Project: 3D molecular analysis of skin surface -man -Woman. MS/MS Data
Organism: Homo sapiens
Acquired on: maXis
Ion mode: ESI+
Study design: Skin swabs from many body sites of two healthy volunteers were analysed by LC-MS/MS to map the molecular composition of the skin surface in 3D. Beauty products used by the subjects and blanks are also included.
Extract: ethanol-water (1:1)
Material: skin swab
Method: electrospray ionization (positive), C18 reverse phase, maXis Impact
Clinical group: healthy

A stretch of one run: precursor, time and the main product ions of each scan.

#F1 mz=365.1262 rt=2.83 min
185.076 100
270.097 93
273.026 92
158.074 90
162.065 90
183.083 87
302.118 85
363.303 84
232.984 82
173.125 77
247.957 69
98.972 67
182.047 67
327.162 67
338.139 64
355.046 64
148.060 61
181.988 59
186.968 59
359.097 59
363.269 59
167.064 56
269.035 54
132.109 52
246.862 46
106.143 43
120.075 41
179.812 34

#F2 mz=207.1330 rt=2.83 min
118.064 100
139.052 87
183.058 78
191.105 78
98.976 76
111.027 73
135.056 73
194.063 69
140.962 60
205.076 45
204.874 11

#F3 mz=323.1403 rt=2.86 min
277.942 100
193.119 94
307.148 94
213.056 92
212.058 85
303.105 83
285.275 79
321.128 75
321.160 60
281.016 54
256.913 50
268.092 46
288.134 31
246.934 21

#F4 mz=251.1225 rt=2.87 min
251.124 100
115.058 14
220.071 14
124.086 10
249.115 10
249.159 10
205.088 9
212.023 9
228.251 8
224.048 5
234.188 4

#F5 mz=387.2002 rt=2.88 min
367.198 100
212.122 96
357.217 96
270.156 89
203.080 87
259.061 87
114.101 85
215.141 80
142.971 76
243.006 76
225.143 75
332.029 75
363.834 75
206.129 73
273.039 73
368.103 73
385.221 73
204.982 71
313.237 69
207.141 67
371.241 67
216.041 65
284.188 62
293.183 62
163.108 58
368.225 58
199.143 55
271.099 51

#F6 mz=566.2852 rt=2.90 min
365.134 100
533.111 92
283.162 91
124.852 89
473.204 82
129.071 80
286.114 79
176.991 77
337.102 77
563.171 76
352.063 74
251.126 71
401.157 65
386.169 62
563.127 62
564.171 62
253.165 56
293.125 56
219.101 55
215.074 53
323.150 53
328.158 53
227.088 51
279.217 51
287.068 51
385.186 51
517.120 51
199.075 50

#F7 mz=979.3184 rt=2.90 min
501.158 100
502.163 44
737.242 19
503.169 19
403.089 14
417.929 14
345.218 14
204.091 13
286.026 12
387.111 12
303.923 12
485.208 12
318.074 11
230.070 11
318.114 11
139.029 11
189.124 11
289.088 11
951.126 11
432.113 10
215.045 10
257.060 10
369.100 10
498.153 10
227.052 9
500.518 9
633.729 9
278.988 9

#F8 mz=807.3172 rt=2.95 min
687.369 100
508.578 98
565.154 98
781.877 98
399.107 88
658.758 88
299.150 86
276.096 84
417.233 84
445.127 82
569.111 82
804.230 82
381.154 80
467.192 80
676.221 80
713.203 80
327.180 78
361.034 78
558.168 78
207.136 76
704.147 76
293.190 74
581.164 74
703.297 74
704.470 74
705.252 74
301.074 72
512.216 72

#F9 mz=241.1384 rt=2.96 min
241.139 100
198.051 40
169.059 39
197.126 39
177.126 38
196.818 37
239.029 37
133.056 36
124.992 35
202.057 35
207.139 34
105.034 33
147.113 33
207.036 32
152.005 31
172.811 31
223.152 31
205.153 31
239.091 30
118.062 28
139.078 27
123.077 26
95.086 25
239.127 25
143.104 23
101.060 22
101.950 14
97.065 11

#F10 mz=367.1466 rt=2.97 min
365.135 100
235.118 18
247.006 17
346.747 17
136.076 16
344.080 15
209.991 14
113.041 13
313.110 12
342.134 12
349.145 12
201.118 12
189.086 11
253.143 11
260.017 11
197.100 11
207.113 11
217.152 8
298.156 6
336.319 6
234.118 5
365.263 4
215.138 3
336.980 2

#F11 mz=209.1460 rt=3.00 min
100.132 100
123.121 93
149.128 93
207.138 88
145.106 82
153.092 82
135.079 79
190.121 75
166.093 72
156.096 68
172.184 60
149.099 54
149.053 51
137.102 49
205.022 46
121.102 44
165.097 40
205.042 28

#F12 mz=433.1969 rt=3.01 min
433.203 100
416.267 16
127.008 12
161.051 11
219.127 11
425.413 11
262.101 11
218.127 10
297.144 10
129.098 10
317.093 10
139.049 10
430.894 10
431.076 10
373.142 9
307.944 9
394.868 9
186.109 9
247.094 9
283.267 9
378.819 9
328.225 8
353.174 8
415.666 8
177.108 8
207.137 8
201.117 8
271.050 8

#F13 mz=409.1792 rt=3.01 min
409.182 100
251.115 22
367.164 21
167.049 21
250.116 21
297.092 20
301.130 19
202.094 18
307.096 18
357.914 18
321.217 17
246.125 16
258.127 16
124.040 16
227.107 16
349.166 16
190.891 15
269.009 15
369.135 14
388.283 14
229.184 13
278.155 13
361.981 13
379.047 11
235.097 10
261.132 8
164.045 7
267.861 3

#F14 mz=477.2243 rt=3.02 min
477.225 100
252.131 44
251.127 43
413.939 39
446.170 39
180.991 35
171.047 35
373.184 33
239.094 30
276.931 30
361.125 29
234.073 26
281.153 26
323.214 26
469.165 26
211.065 24
431.097 24
464.911 24
168.038 23
234.049 23
267.155 23
475.108 23
261.112 23
319.066 23
229.076 22
459.268 22
475.159 22
330.176 21

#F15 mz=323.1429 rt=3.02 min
323.147 100
139.116 48
267.295 48
285.267 48
290.087 47
242.200 46
265.096 46
310.072 44
208.140 42
266.014 42
249.147 41
303.143 40
321.089 38
321.174 38
205.096 36
285.290 36
173.123 35
173.149 35
303.296 34
262.185 33
321.140 33
229.009 32
277.100 32
220.133 30
165.085 30
211.097 30
267.269 30
307.048 29

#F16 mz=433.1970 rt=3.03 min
392.211 100
422.204 93
430.250 84
213.045 75
132.100 70
325.092 69
348.695 69
245.856 67
213.149 64
313.008 64
322.092 64
382.111 64
123.117 63
335.699 63
124.049 62
201.071 62
230.119 62
234.094 62
401.680 62
416.019 60
265.113 58
368.023 58
391.210 58
418.149 56
276.067 55
426.242 55
151.074 53
237.100 53

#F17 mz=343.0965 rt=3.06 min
163.077 100
325.101 83
241.104 54
137.069 51
167.072 43
341.185 42
184.040 42
219.130 42
341.150 42
343.101 42
302.007 41
264.063 40
105.034 38
281.119 38
181.052 37
107.086 36
154.056 36
277.109 35
341.266 35
297.107 34
299.081 33
124.108 30
167.105 29
200.070 28
285.098 27
283.078 26
259.016 25
108.021 23

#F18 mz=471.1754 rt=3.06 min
471.182 100
374.095 38
469.168 37
462.681 34
113.009 30
283.122 29
347.076 29
436.281 29
308.122 26
271.056 25
283.156 25
241.144 25
468.884 24
124.899 23
229.155 23
244.133 23
382.262 23
305.093 23
348.922 22
456.966 22
317.070 22
267.066 19
468.207 19
233.111 19
427.133 19
122.883 18
220.065 18
239.142 18

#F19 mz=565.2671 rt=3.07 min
281.132 100
283.150 100
563.190 96
324.146 89
309.167 72
265.144 70
563.640 65
385.190 63
486.264 55
532.664 54
444.220 52
292.127 51
323.163 50
386.175 49
283.173 46
542.679 46
562.199 46
123.033 45
354.191 45
283.118 44
483.245 44
276.133 43
325.168 43
289.175 42
471.378 42
491.170 42
207.142 41
246.199 41

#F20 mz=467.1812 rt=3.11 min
467.186 100
389.220 15
357.119 15
195.085 14
274.142 13
291.057 13
257.088 13
290.043 12
211.081 12
301.112 11
90.864 11
284.160 11
265.138 11
296.193 11
261.099 10
279.127 10
373.141 10
403.081 10
185.135 9
229.162 9
461.176 8
318.067 8
373.041 8
311.152 8
401.129 7
387.079 7
233.072 6
435.247 6

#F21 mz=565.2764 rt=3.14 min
565.284 100
267.157 34
283.154 31
541.276 19
395.077 17
459.199 17
223.102 16
455.742 16
533.179 16
430.204 15
360.157 15
309.129 14
321.130 14
561.984 14
144.840 14
318.153 14
323.147 14
261.080 13
331.073 13
447.191 13
323.110 13
406.136 13
433.219 13
344.139 13
99.041 12
248.052 12
265.132 12
365.145 12

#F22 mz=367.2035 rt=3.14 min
365.136 100
367.209 45
365.195 21
344.205 18
351.182 16
294.080 15
198.037 14
211.123 14
347.210 14
321.185 13
145.053 13
193.941 12
217.087 12
298.077 12
326.004 11
230.774 11
224.099 11
325.207 11
338.198 11
285.138 10
267.122 10
275.105 10
298.307 10
265.138 10
347.143 10
349.205 10
364.651 10
184.837 9

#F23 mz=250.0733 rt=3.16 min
184.060 100
157.032 88
79.939 84
131.088 83
193.064 81
115.965 78
187.082 77
170.007 75
149.099 74
211.013 74
213.114 70
231.119 70
176.031 64
109.103 62
232.077 62
106.940 57
128.064 55
203.074 52
189.127 48
189.042 43
234.024 36
236.124 32
185.119 20

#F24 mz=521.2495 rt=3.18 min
519.107 100
283.162 75
277.100 57
268.070 55
518.276 53
413.161 52
501.788 49
311.176 48
337.088 48
487.350 48
366.180 47
502.305 44
503.316 43
160.055 42
316.132 42
323.160 42
503.290 42
360.135 41
519.143 41
244.127 40
261.106 40
340.041 40
391.202 40
254.065 39
267.151 39
351.179 38
519.676 38
267.008 37

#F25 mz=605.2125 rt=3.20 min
365.128 100
337.099 74
603.224 68
280.159 59
513.208 59
176.983 58
217.102 58
206.121 57
528.776 55
227.085 54
265.158 53
202.077 52
328.196 47
520.793 45
588.302 45
514.832 44
590.568 44
159.089 43
253.115 43
359.115 43
161.048 42
247.942 42
371.118 42
603.362 41
257.088 40
301.067 40
272.067 39
587.346 39

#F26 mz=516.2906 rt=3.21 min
499.265 100
514.227 72
514.557 59
507.054 56
504.820 48
506.704 45
247.719 43
274.112 43
199.070 42
265.135 42
480.698 42
147.043 40
412.203 39
430.105 39
181.050 39
210.135 39
339.121 39
111.056 38
133.090 38
268.168 38
503.282 38
249.147 37
297.902 37
250.046 36
325.077 35
247.087 34
390.962 34
510.735 34

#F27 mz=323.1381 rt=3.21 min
321.131 100
314.154 48
165.007 44
202.080 42
155.093 40
212.998 39
285.277 38
147.079 35
180.902 35
297.150 34
131.002 33
231.125 33
176.097 32
219.015 31
264.151 31
267.272 31
181.044 30
203.066 30
260.081 27
305.163 27
242.079 26
119.944 25
307.127 24
212.151 23
319.027 23
106.973 21
314.210 18
294.729 14

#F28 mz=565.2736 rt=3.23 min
565.282 100
337.108 31
170.977 27
563.171 25
309.172 22
323.149 22
439.743 22
391.119 22
351.186 21
461.693 21
119.955 21
338.048 21
455.322 21
514.349 21
257.149 20
279.111 20
290.107 20
347.281 20
225.104 19
340.721 19
153.058 19
365.176 19
440.678 19
158.064 18
402.043 18
443.181 18
498.152 18
219.103 17

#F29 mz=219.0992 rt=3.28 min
161.048 100
201.090 98
130.047 96
169.080 96
169.054 91
175.072 87
152.066 80
149.814 78
189.095 78
201.896 76
129.068 72
158.072 72
190.091 72
174.067 70
201.004 70
186.060 69
147.016 67
158.159 65
128.064 63
217.143 59
115.051 57
204.111 56
171.068 50
217.099 50
170.067 48

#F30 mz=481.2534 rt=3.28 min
481.258 100
221.061 26
274.136 23
300.067 23
140.047 22
222.072 22
258.002 22
303.088 22
145.050 21
153.067 21
479.721 21
205.087 21
193.047 20
281.143 20
279.191 20
315.160 19
169.106 19
251.121 19
322.099 19
271.047 19
133.063 18
311.075 18
147.072 18
252.137 17
301.126 17
385.253 17
390.179 17
398.146 17

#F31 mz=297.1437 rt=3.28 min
295.152 100
280.142 75
211.075 74
279.136 71
258.079 60
144.039 58
253.084 56
233.039 53
124.046 47
140.063 47
236.066 45
258.251 45
127.113 45
167.799 44
267.087 44
190.086 43
261.121 43
287.132 43
159.084 41
197.113 40
237.085 39
274.030 39
225.092 38
238.097 38
142.070 37
233.127 37
133.097 36
195.077 35

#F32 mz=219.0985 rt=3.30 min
219.101 100
158.070 22
131.051 16
174.067 15
137.060 15
189.090 15
115.053 14
144.053 14
159.078 14
129.080 13
212.151 13
113.024 12
157.066 12
173.068 12
191.105 12
118.079 12
190.086 12
128.062 11
133.063 11
217.106 11
175.074 11
186.071 11
169.059 10
141.066 10
159.037 10
146.074 9
171.076 9
201.082 9

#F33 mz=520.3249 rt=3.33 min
219.103 100
520.323 59
503.304 49
431.911 29
307.173 28
91.056 27
133.088 27
189.096 26
220.111 25
504.288 25
231.059 24
435.202 24
269.045 24
512.280 24
480.489 23
515.940 23
157.070 23
349.086 23
120.082 23
504.016 23
237.104 22
271.129 22
177.108 21
190.100 21
251.070 21
507.494 21
124.901 20
294.173 20

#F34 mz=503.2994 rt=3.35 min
498.005 100
500.888 81
501.261 80
259.125 79
265.129 76
275.142 74
466.234 73
481.122 71
107.084 67
117.063 67
501.766 67
383.899 66
347.058 63
503.304 63
187.096 61
211.160 61
265.161 60
271.102 60
343.084 60
479.974 60
197.058 59
307.068 59
501.164 57
321.142 56
468.226 56
478.223 54
242.110 51
245.148 51

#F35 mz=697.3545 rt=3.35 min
640.109 100
564.034 86
158.102 84
499.149 83
438.234 80
210.964 78
295.150 78
167.072 77
638.624 75
217.064 73
422.752 73
199.123 72
165.084 69
199.095 69
690.405 69
193.053 66
307.110 66
221.141 63
367.159 63
538.764 63
606.790 63
227.085 61
299.095 61
353.218 61
370.229 61
413.198 61
563.159 59
569.155 59

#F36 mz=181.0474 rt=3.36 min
141.962 100
181.049 85
179.103 49
130.049 37
133.065 36
149.062 35
97.968 34
99.047 31
164.987 31
125.061 26
123.007 24
160.133 16
165.095 15
178.999 15
142.070 11

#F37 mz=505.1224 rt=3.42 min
209.157 100
211.169 79
237.011 76
277.146 76
241.179 63
191.144 60
503.609 59
195.113 57
503.152 55
483.561 54
420.084 53
210.161 52
263.143 52
359.150 49
498.183 49
265.106 48
105.073 47
137.106 47
446.678 47
129.066 46
353.203 46
107.088 45
193.164 45
400.966 44
455.093 44
503.091 44
256.836 43
265.136 42

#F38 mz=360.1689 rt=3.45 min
163.074 100
357.220 84
357.670 65
323.266 60
350.180 58
120.051 57
144.080 57
161.939 56
155.098 54
229.178 50
207.102 49
340.211 49
285.159 48
331.149 48
341.144 47
167.072 46
327.022 46
329.138 46
336.148 46
83.044 45
219.112 45
272.102 45
349.157 45
193.036 44
126.052 43
179.033 43
224.120 43
309.122 43

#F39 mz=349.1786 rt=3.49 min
349.177 100
252.128 56
338.190 39
347.152 29
338.703 24
305.154 23
274.145 20
326.143 20
186.090 19
237.115 19
230.111 19
285.159 19
333.114 19
124.972 18
310.082 18
327.180 18
120.106 18
199.086 18
324.704 18
177.110 18
215.086 18
164.078 17
296.152 17
143.054 17
304.135 17
288.134 17
299.081 17
207.092 16

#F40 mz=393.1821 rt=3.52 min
393.186 100
231.119 13
347.165 13
164.078 12
208.103 12
248.098 12
369.666 12
360.172 12
391.166 12
389.695 11
352.934 11
368.159 11
164.114 11
274.132 11
168.077 10
210.115 10
230.112 10
308.010 10
288.127 10
341.162 10
329.167 10
370.164 10
391.227 9
124.848 9
167.067 9
245.120 9
338.210 9
125.097 9

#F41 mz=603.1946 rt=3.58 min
601.321 100
302.066 85
347.147 85
151.035 84
158.936 84
485.199 81
206.098 79
389.864 79
491.131 78
213.050 76
265.099 76
366.157 76
415.247 76
261.128 75
307.151 75
319.133 75
407.256 75
217.093 74
431.245 74
149.101 72
305.751 69
263.104 68
425.116 68
583.753 68
357.138 66
519.159 65
272.116 63
353.222 63

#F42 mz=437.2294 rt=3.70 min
252.127 100
274.148 87
230.108 71
435.233 64
435.185 59
419.233 57
104.140 51
263.137 51
181.049 47
136.950 43
133.085 42
340.174 41
100.054 39
219.121 39
275.148 39
418.156 39
251.120 37
338.154 37
431.232 37
226.105 37
303.082 36
318.174 36
364.160 36
296.149 35
238.109 35
364.715 35
99.047 34
375.208 34

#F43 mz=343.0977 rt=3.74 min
181.049 100
163.076 94
105.034 82
325.092 77
343.102 60
164.081 60
341.155 55
171.070 45
135.012 41
109.036 40
341.266 40
133.063 38
200.090 37
240.156 37
169.108 35
114.080 34
143.102 34
306.217 33
151.067 32
233.148 32
257.072 32
176.079 32
149.106 31
155.103 30
209.152 30
251.165 30
182.052 29
105.060 29

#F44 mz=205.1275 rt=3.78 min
205.131 100
178.118 38
203.125 21
184.070 20
166.078 18
194.113 18
163.073 17
189.800 15
89.052 15
158.146 14
196.807 8
170.223 2

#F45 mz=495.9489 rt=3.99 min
494.275 100
371.218 64
461.321 60
493.248 60
327.202 53
263.149 45
206.106 43
363.880 42
95.049 41
460.915 41
311.141 39
377.905 39
459.835 38
343.205 38
358.211 38
177.117 37
437.233 37
492.782 37
220.765 36
258.114 36
298.149 36
307.256 36
375.187 36
433.215 36
473.919 36
493.118 36
372.872 35
373.219 35

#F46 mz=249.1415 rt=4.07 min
229.076 100
152.061 55
156.053 54
147.055 49
247.126 46
193.000 45
225.092 44
111.008 40
167.072 38
215.147 38
148.987 34
221.052 34
135.047 13

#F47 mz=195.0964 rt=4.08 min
193.094 100
140.952 80
165.125 71
193.116 71
101.060 67

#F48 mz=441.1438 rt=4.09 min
439.242 100
206.032 61
439.198 60
239.148 55
265.140 52
409.153 51
119.030 48
143.070 47
169.131 47
323.156 47
348.082 47
254.141 46
263.048 46
191.111 44
279.054 44
394.112 44
151.113 43
321.909 43
372.238 43
405.229 43
173.078 42
335.137 42
205.084 41
324.084 41
159.118 40
267.197 40
216.009 39
367.133 39

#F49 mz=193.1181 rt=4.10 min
193.117 100
104.999 52
135.114 49
191.113 49
174.990 47
135.051 39
179.086 34
134.940 32
77.911 28
152.951 25
150.067 23

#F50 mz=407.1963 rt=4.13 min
405.187 100
249.904 69
302.069 69
249.149 63
369.233 58
293.136 57
389.188 56
106.948 54
258.129 54
373.206 52
405.147 51
347.135 50
373.236 50
179.108 49
221.111 49
295.159 49
405.229 49
391.227 48
392.257 48
390.194 47
392.222 47
291.128 45
107.009 44
187.109 44
391.851 44
290.161 43
318.767 43
341.154 43

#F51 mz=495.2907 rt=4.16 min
495.291 100
493.268 65
203.117 36
125.066 35
163.080 35
192.146 34
275.158 32
482.523 32
356.175 31
275.108 30
337.173 30
341.176 30
493.185 30
167.110 29
253.073 29
409.213 29
180.078 28
329.845 28
395.239 28
493.727 28
355.173 28
380.182 28
245.073 27
287.178 27
310.120 27
127.070 26
177.097 25
265.131 25
